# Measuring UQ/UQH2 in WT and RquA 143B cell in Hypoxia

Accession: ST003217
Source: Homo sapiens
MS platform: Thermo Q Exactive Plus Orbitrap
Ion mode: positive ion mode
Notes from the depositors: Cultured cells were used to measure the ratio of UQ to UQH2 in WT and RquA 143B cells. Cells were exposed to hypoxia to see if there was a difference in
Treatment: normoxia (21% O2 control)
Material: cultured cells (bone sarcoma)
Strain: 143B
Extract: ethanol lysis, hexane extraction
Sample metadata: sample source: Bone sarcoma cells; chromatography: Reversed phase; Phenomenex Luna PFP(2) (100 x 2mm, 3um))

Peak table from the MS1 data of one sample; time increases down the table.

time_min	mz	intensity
2.59	746.999	4.1e4
2.59	755.034	3.9e4
2.59	816.506	3.7e4
2.59	723.522	3.9e4
2.60	852.673	6.2e4
2.60	779.046	3.5e4
2.60	748.002	3.4e4
2.60	679.537	1.0e5
2.60	825.651	8.1e4
2.60	727.538	3.3e4
2.61	665.529	6.1e4
2.61	747.011	4.6e4
2.61	740.553	1.6e5
2.61	865.648	1.2e5
2.61	826.682	8.1e4
2.61	773.031	3.7e4
2.61	869.687	4.6e4
2.61	753.032	4.1e4
2.62	775.027	4.1e4
2.62	884.606	7.1e4
2.62	848.508	3.5e4
2.62	844.620	1.2e5
2.62	732.978	4.9e4
2.62	829.695	3.9e4
2.62	841.718	9.5e4
2.62	769.050	3.6e4
2.63	630.623	1.1e5
2.63	680.483	9.8e4
2.63	600.609	3.8e4
2.63	731.040	4.4e4
2.63	765.531	1.1e5
2.63	762.026	4.4e4
2.63	906.595	4.3e4
2.64	826.681	8.4e4
2.64	701.433	3.6e4
2.64	826.661	6.8e4
2.64	753.034	5.1e4
2.64	817.712	1.9e5
2.64	841.707	9.4e4
2.64	758.852	4.6e4
